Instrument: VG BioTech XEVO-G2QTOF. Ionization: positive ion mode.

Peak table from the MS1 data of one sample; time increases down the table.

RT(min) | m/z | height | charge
3.89 | 224.164 | 6.5e2 | -
3.89 | 649.130 | 4.6e2 | -
3.89 | 365.128 | 3.5e2 | -
3.89 | 123.080 | 1.0e3 | -
3.89 | 649.114 | 5.4e2 | -
3.89 | 175.075 | 4.9e2 | -
3.90 | 450.107 | 5.2e2 | -
3.90 | 1222.301 | 3.9e2 | 1
3.90 | 1221.317 | 7.0e2 | -
3.90 | 624.289 | 3.8e2 | -
3.91 | 1222.320 | 4.9e2 | -
3.91 | 412.218 | 6.5e2 | -
3.92 | 225.151 | 4.0e2 | -
3.92 | 649.121 | 8.1e2 | -
3.92 | 630.143 | 3.8e2 | 2
3.93 | 227.165 | 4.7e2 | -
3.93 | 450.108 | 6.7e2 | 1
3.93 | 325.062 | 3.8e2 | -
3.93 | 1221.308 | 5.3e2 | -
3.93 | 440.245 | 5.5e2 | -
3.93 | 665.083 | 3.6e2 | -
3.94 | 614.159 | 5.9e2 | -
3.94 | 608.294 | 5.0e2 | 1
3.94 | 363.143 | 6.2e2 | -
3.95 | 370.242 | 5.7e2 | -
3.96 | 163.132 | 5.9e2 | -
3.97 | 169.975 | 4.1e2 | -
3.97 | 130.004 | 3.5e2 | -
3.98 | 128.951 | 4.1e2 | -
3.98 | 177.052 | 6.6e2 | -
3.98 | 503.199 | 4.3e2 | -
3.99 | 158.002 | 7.5e2 | -
3.99 | 503.187 | 7.0e2 | -
4.00 | 569.237 | 3.8e2 | -
4.00 | 206.082 | 4.1e2 | -
4.00 | 227.164 | 4.3e2 | -
4.01 | 169.085 | 5.6e2 | -
4.02 | 158.004 | 6.0e2 | -
4.02 | 110.020 | 4.3e2 | -
4.03 | 157.997 | 5.2e2 | -
4.03 | 465.115 | 4.5e2 | -
4.05 | 169.978 | 3.7e2 | -
4.05 | 225.150 | 1.1e3 | -
4.05 | 226.180 | 1.0e3 | 1
4.05 | 177.052 | 3.6e2 | -
4.06 | 158.001 | 6.2e2 | -
4.06 | 111.020 | 6.0e2 | -
4.06 | 611.165 | 7.4e2 | -
4.06 | 130.966 | 4.2e2 | -
4.07 | 182.190 | 1.0e3 | 1
4.08 | 465.105 | 7.6e2 | 1
4.08 | 411.325 | 4.2e2 | -
4.08 | 633.133 | 3.5e2 | -
4.08 | 465.100 | 7.9e2 | 1
4.08 | 304.054 | 5.0e2 | -
4.08 | 503.247 | 4.1e2 | -
4.08 | 371.201 | 3.7e2 | -
4.08 | 377.316 | 3.6e2 | -
4.08 | 395.334 | 4.5e2 | 1
4.09 | 289.060 | 9.8e2 | -
4.09 | 633.117 | 5.2e2 | -
4.09 | 933.252 | 5.4e2 | 1
4.09 | 371.206 | 3.6e2 | -
4.09 | 633.121 | 6.9e2 | 1
4.09 | 591.394 | 5.4e2 | -
4.09 | 434.276 | 3.8e2 | -
4.10 | 227.164 | 7.0e2 | 1
4.10 | 753.328 | 5.0e2 | -
4.10 | 503.254 | 4.8e2 | -
4.10 | 191.143 | 4.4e2 | -
4.10 | 209.154 | 7.9e2 | -
4.11 | 503.247 | 3.7e2 | -
4.11 | 433.120 | 7.8e2 | -
4.11 | 433.107 | 6.5e2 | -
4.11 | 753.326 | 3.6e2 | -
4.11 | 592.295 | 3.5e2 | -
4.12 | 755.349 | 3.9e2 | 1
4.12 | 933.260 | 5.3e2 | 1
4.12 | 289.065 | 5.1e2 | -
4.12 | 177.054 | 4.1e2 | -
4.12 | 251.129 | 4.7e2 | -
4.13 | 233.117 | 6.0e2 | -
4.13 | 451.104 | 5.8e2 | -
4.13 | 128.950 | 3.6e2 | -
4.15 | 158.002 | 5.9e2 | -
4.15 | 177.054 | 4.6e2 | -
4.15 | 111.022 | 4.1e2 | -
4.15 | 193.159 | 1.0e3 | -
4.16 | 606.284 | 4.3e2 | -
4.16 | 624.287 | 4.7e2 | -
4.16 | 111.019 | 5.7e2 | -
4.17 | 624.277 | 5.9e2 | -
4.19 | 309.114 | 5.8e2 | -
4.19 | 1243.247 | 5.0e2 | -
4.19 | 1189.357 | 4.6e2 | -
4.19 | 129.055 | 4.8e2 | -
4.19 | 315.132 | 4.8e2 | -
4.20 | 209.154 | 4.8e2 | -
4.20 | 1242.234 | 4.2e2 | -
4.21 | 1189.298 | 4.5e2 | 1
4.21 | 434.119 | 7.0e2 | -
4.21 | 608.292 | 4.0e2 | -
4.21 | 209.154 | 5.3e2 | -
4.22 | 595.090 | 3.9e2 | -
4.22 | 317.065 | 7.9e2 | -
4.22 | 633.118 | 8.1e2 | -
4.23 | 633.129 | 4.6e2 | 1
4.23 | 625.176 | 1.0e3 | -
4.24 | 177.054 | 9.0e2 | -
4.24 | 479.119 | 4.0e2 | -
4.24 | 608.285 | 6.7e2 | 1
4.24 | 435.163 | 3.7e2 | -
4.25 | 592.291 | 7.2e2 | -
4.25 | 325.107 | 5.0e2 | -
4.26 | 505.254 | 4.2e2 | -
4.26 | 327.231 | 4.2e2 | -
4.26 | 327.227 | 3.6e2 | -
4.26 | 608.293 | 8.9e2 | -
4.27 | 441.296 | 6.0e2 | -
4.27 | 592.294 | 1.1e3 | 1
4.27 | 130.966 | 4.3e2 | -
4.27 | 505.266 | 5.8e2 | -
4.27 | 608.276 | 4.3e2 | -
4.27 | 603.349 | 4.0e2 | -
4.27 | 373.222 | 5.9e2 | -
4.27 | 950.275 | 3.5e2 | 1
4.28 | 592.286 | 8.0e2 | -
4.28 | 858.383 | 3.7e2 | -
4.28 | 596.180 | 7.6e2 | -
4.28 | 584.227 | 3.7e2 | 1
4.28 | 197.117 | 6.6e2 | -
4.28 | 167.070 | 4.4e2 | -
4.29 | 355.118 | 5.9e2 | -
4.29 | 110.022 | 3.9e2 | -
4.29 | 596.163 | 8.1e2 | -
4.29 | 608.286 | 7.3e2 | 1
4.29 | 185.081 | 6.1e2 | -
4.29 | 695.297 | 3.8e2 | -
4.29 | 583.239 | 3.5e2 | -
4.30 | 592.297 | 1.0e3 | 1
4.30 | 949.274 | 9.1e2 | -
4.30 | 583.219 | 9.3e2 | -
4.30 | 255.156 | 4.7e2 | -
4.30 | 210.156 | 5.2e2 | -
4.30 | 950.250 | 3.8e2 | -
4.31 | 610.309 | 9.7e2 | -
4.31 | 139.075 | 5.0e2 | -
4.32 | 592.309 | 5.0e2 | -
4.33 | 624.291 | 4.0e2 | -
4.34 | 177.058 | 3.5e2 | -
4.34 | 592.291 | 5.4e2 | 1
4.35 | 475.221 | 4.0e2 | -
4.35 | 137.100 | 4.0e2 | -
4.35 | 441.298 | 4.2e2 | 1
4.36 | 416.267 | 6.0e2 | -
4.36 | 933.287 | 5.8e2 | -
4.36 | 128.950 | 4.1e2 | -
4.36 | 469.245 | 3.8e2 | -
4.37 | 192.147 | 8.4e2 | -
4.37 | 137.096 | 8.0e2 | -
4.37 | 409.167 | 5.1e2 | 1
4.37 | 416.262 | 4.5e2 | -
4.37 | 592.298 | 6.0e2 | -
4.37 | 449.108 | 1.0e3 | -
4.37 | 933.267 | 1.0e3 | 1
4.37 | 405.129 | 5.9e2 | -
4.38 | 487.272 | 3.9e2 | -
4.38 | 933.254 | 9.2e2 | 1
4.38 | 210.156 | 5.6e2 | -
4.38 | 567.230 | 4.1e2 | -
4.38 | 169.089 | 7.9e2 | -
4.38 | 595.181 | 6.8e2 | -
4.39 | 441.294 | 4.6e2 | -
4.39 | 487.263 | 3.5e2 | -
4.39 | 626.318 | 6.5e2 | -
4.39 | 610.308 | 3.6e2 | -
4.39 | 595.171 | 6.3e2 | -
4.40 | 130.964 | 4.1e2 | -
4.40 | 239.180 | 4.3e2 | -
4.40 | 257.192 | 5.0e2 | -
4.40 | 169.081 | 5.4e2 | -
4.41 | 627.310 | 5.2e2 | -
4.42 | 449.105 | 4.4e2 | -
4.42 | 435.162 | 3.8e2 | -
4.43 | 933.301 | 5.5e2 | -
4.43 | 141.090 | 4.3e2 | -
4.44 | 935.269 | 5.9e2 | -
4.44 | 130.965 | 5.0e2 | -
4.44 | 110.019 | 4.6e2 | -
4.44 | 371.208 | 7.3e2 | -
4.44 | 251.129 | 7.3e2 | -
4.44 | 287.059 | 3.5e2 | -
4.45 | 177.053 | 5.8e2 | -
4.45 | 595.167 | 3.7e2 | -
4.45 | 371.211 | 5.6e2 | 1
4.45 | 371.201 | 4.5e2 | -
4.46 | 111.020 | 5.9e2 | -
4.46 | 606.269 | 4.6e2 | -
4.46 | 595.173 | 4.4e2 | -
4.46 | 287.055 | 3.6e2 | -
